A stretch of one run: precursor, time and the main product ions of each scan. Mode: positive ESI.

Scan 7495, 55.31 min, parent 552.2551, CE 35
MZ;Abund
206.037;4
243.240;19
258.948;6
260.128;15
279.269;5
318.326;5
326.256;3
354.293;6
372.357;36
405.338;5
406.268;5
423.294;23
449.318;5
477.310;100
508.362;6
524.319;5
534.330;16
535.446;4

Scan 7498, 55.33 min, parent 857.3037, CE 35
MZ;Abund
337.095;22
485.302;22
486.592;40
560.085;30
617.727;18
648.212;22
694.882;29
695.608;28
710.733;28
728.454;96
729.210;28
805.876;18
808.437;20
821.458;30
829.879;29
836.596;16
839.426;100
840.592;73

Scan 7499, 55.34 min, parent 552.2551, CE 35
MZ;Abund
206.100;5
243.167;12
259.224;4
260.096;16
293.105;3
318.283;6
319.152;3
320.236;3
326.200;4
354.242;6
365.194;5
372.319;34
406.330;3
423.332;9
449.336;6
477.242;100
508.417;7
534.308;16

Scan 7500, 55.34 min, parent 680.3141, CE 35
MZ;Abund
233.147;7
301.121;13
318.278;38
335.259;100
336.302;17
362.190;27
407.354;14
437.337;10
456.452;11
483.401;11
500.371;51
501.448;17
549.218;8
551.413;20
552.364;11
636.504;12
663.376;25
664.466;9

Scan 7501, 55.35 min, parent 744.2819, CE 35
MZ;Abund
399.399;2
416.344;4
417.355;10
435.415;3
579.339;21
580.367;6
597.290;41
598.389;8
614.754;8
615.374;17
616.190;4
633.295;8
651.296;5
669.299;7
708.330;61
709.313;14
726.219;100
727.370;23

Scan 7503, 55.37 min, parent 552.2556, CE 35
MZ;Abund
160.036;2
206.086;4
214.148;3
243.168;8
260.062;16
293.166;3
318.255;5
326.242;3
354.275;5
365.130;4
372.265;26
405.251;3
406.248;3
423.354;5
449.305;5
477.289;100
508.259;6
534.340;13

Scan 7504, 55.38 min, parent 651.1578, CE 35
MZ;Abund
271.092;100
403.121;2
433.182;5
475.242;4
501.216;1
519.133;61
565.187;5
632.166;1
633.230;2

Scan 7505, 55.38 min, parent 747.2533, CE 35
MZ;Abund
271.064;100
367.168;1
433.078;49
567.280;1
583.482;2
585.357;7
598.590;1
599.314;3
600.384;7
617.263;3
618.349;4
710.300;4
728.334;14
729.378;4

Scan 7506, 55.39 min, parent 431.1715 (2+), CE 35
MZ;Abund
181.026;3
276.751;5
293.665;5
310.120;9
314.578;3
315.240;9
329.259;6
356.832;20
357.719;100
365.856;21
366.716;53
392.912;5
393.738;15
405.362;4
421.476;4
422.452;9
552.295;9
588.320;4

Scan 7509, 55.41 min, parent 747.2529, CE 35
MZ;Abund
271.084;100
415.237;1
433.113;55
565.295;2
567.295;1
581.430;1
582.656;1
583.392;4
585.279;9
599.301;4
600.297;13
617.431;3
618.358;7
653.251;1
710.108;3
727.639;1
728.288;12
729.341;6

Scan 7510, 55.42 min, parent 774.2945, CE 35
MZ;Abund
310.115;5
447.145;7
465.325;5
591.279;14
609.337;19
627.268;40
644.792;7
645.432;33
681.398;6
696.207;5
699.411;12
720.229;43
724.322;6
737.791;26
738.420;100
742.218;9
755.812;43
756.434;88

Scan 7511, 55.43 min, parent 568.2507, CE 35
MZ;Abund
180.993;4
259.203;2
272.138;1
273.215;2
274.106;2
310.152;3
370.298;2
388.297;82
389.282;3
403.302;10
421.258;100
435.459;2
439.267;14
493.298;13
511.387;1
522.359;2
549.496;5
550.401;19

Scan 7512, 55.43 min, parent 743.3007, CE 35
MZ;Abund
416.322;96
433.316;8
434.302;5
468.334;8
568.439;8
577.331;6
578.399;9
595.445;19
596.287;44
613.396;38
614.406;100
650.435;9
667.340;6
668.412;29
706.298;15
707.354;6
724.272;45
725.320;75

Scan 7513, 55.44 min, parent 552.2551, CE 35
MZ;Abund
206.110;5
243.259;5
260.108;18
261.175;3
293.121;3
318.341;5
319.235;3
354.357;6
365.176;4
372.273;27
373.237;5
406.279;3
449.261;5
477.282;100
478.245;26
508.328;6
534.325;13
535.325;5

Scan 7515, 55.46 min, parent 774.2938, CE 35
MZ;Abund
310.174;3
447.183;4
465.265;5
591.316;12
604.465;4
608.727;3
609.387;14
627.302;25
645.282;23
663.470;3
696.243;3
699.454;12
720.248;34
724.297;4
737.587;8
738.347;83
742.475;5
756.209;100

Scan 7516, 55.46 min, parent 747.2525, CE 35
MZ;Abund
271.186;100
433.103;60
537.279;3
565.271;4
581.483;1
582.183;1
583.348;15
585.285;9
599.165;8
600.279;32
601.269;1
617.405;6
618.402;21
671.383;1
710.454;3
711.355;2
728.294;15
729.322;7

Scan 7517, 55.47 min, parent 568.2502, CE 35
MZ;Abund
181.019;3
272.034;1
274.190;2
310.126;2
318.327;2
370.384;1
388.260;62
389.368;2
403.323;9
419.659;1
421.302;100
438.506;2
439.273;12
493.338;13
532.016;1
549.441;5
550.290;13
558.647;1

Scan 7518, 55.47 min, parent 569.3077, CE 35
MZ;Abund
318.303;5
347.390;5
383.441;3
388.301;64
389.364;13
391.442;8
403.311;7
421.283;81
422.287;22
439.223;13
450.389;10
468.266;9
493.333;9
494.434;3
533.500;5
550.421;15
551.368;100
552.345;3

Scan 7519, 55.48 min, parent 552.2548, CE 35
MZ;Abund
206.140;4
243.299;6
260.146;16
261.196;3
293.185;4
318.271;5
347.115;3
354.403;5
365.242;5
372.261;28
373.297;5
406.279;4
449.266;3
477.306;100
478.279;28
508.304;6
534.355;14
535.364;5

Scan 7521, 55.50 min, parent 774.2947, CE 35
MZ;Abund
310.287;3
447.220;6
465.364;5
591.165;15
604.389;3
609.304;24
627.259;21
645.227;30
663.307;3
678.210;4
696.334;5
699.360;13
720.238;36
737.512;13
738.267;100
742.315;10
755.833;33
756.439;82

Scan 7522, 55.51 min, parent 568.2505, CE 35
MZ;Abund
181.091;3
259.162;2
274.049;1
310.175;2
318.276;3
370.339;1
388.285;65
389.376;3
403.332;8
421.197;100
423.781;1
439.288;12
493.297;12
511.412;1
549.301;4
550.310;15
551.416;1
558.757;1

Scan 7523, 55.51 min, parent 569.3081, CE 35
MZ;Abund
310.159;3
318.328;5
356.426;2
388.284;43
389.309;10
391.442;5
403.303;5
419.409;2
421.279;63
422.372;15
439.171;10
440.259;2
450.329;10
468.355;11
493.277;5
533.451;5
550.500;12
551.367;100

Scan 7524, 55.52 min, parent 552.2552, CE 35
MZ;Abund
206.110;5
243.213;6
260.116;18
261.190;4
293.121;3
318.294;6
319.213;3
354.265;5
365.208;4
372.244;26
373.401;6
406.312;3
449.361;4
477.278;100
478.274;25
508.335;6
534.289;14
535.259;6

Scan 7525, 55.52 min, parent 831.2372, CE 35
MZ;Abund
271.061;100
295.143;2
313.182;2
433.151;9
475.167;4
519.210;84
520.173;2
543.201;2
547.258;5
561.207;2
565.274;6
583.350;10
701.138;2
745.080;5
777.298;2
795.189;4
812.751;10
813.409;15

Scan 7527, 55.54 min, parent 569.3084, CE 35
MZ;Abund
318.325;7
347.311;4
356.346;3
383.400;3
388.320;55
389.361;10
391.325;7
403.397;4
421.245;52
422.301;14
439.143;11
450.328;10
468.259;12
493.436;5
533.443;6
550.435;14
551.379;100
552.302;3

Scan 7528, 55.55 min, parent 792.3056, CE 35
MZ;Abund
465.350;1
627.323;14
645.309;24
663.239;7
699.377;2
717.324;3
738.285;3
742.264;7
756.308;22
759.940;2
774.212;100

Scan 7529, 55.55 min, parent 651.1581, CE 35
MZ;Abund
271.082;100
272.115;31
403.140;2
433.126;5
434.185;3
475.301;3
501.177;2
519.183;65
520.216;35
565.170;4
566.193;2
633.291;2

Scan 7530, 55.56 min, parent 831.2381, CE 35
MZ;Abund
271.113;100
272.201;11
313.154;4
367.313;2
433.150;7
519.166;89
520.243;15
547.273;4
561.177;2
565.263;5
566.310;2
583.363;9
584.397;3
745.212;5
777.250;2
795.211;4
813.165;20
814.283;8

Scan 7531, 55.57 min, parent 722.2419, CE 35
MZ;Abund
271.162;11
366.201;33
429.188;19
430.308;8
452.197;18
469.245;7
542.387;39
575.321;12
576.244;9
603.412;16
619.312;100
647.309;87
662.366;19
676.511;8
678.392;13
686.405;11
703.292;9
704.339;74

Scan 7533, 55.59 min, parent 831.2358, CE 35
MZ;Abund
271.096;100
272.133;9
313.235;4
433.188;6
475.018;2
501.131;2
519.150;93
520.206;16
543.310;2
547.220;5
565.216;6
583.239;12
584.234;3
745.135;5
795.231;3
796.355;2
813.160;20
814.281;8

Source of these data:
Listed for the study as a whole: Petroselinum crispum, blank sample
Acquired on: LTQ-FT (Thermo Fisher Scientific)
Run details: organism: Petroselinum crispum; cultivar: Paramount; treatment: cultivation shelf grown, 34S labeled
Study: LC-MS analysis of parsley
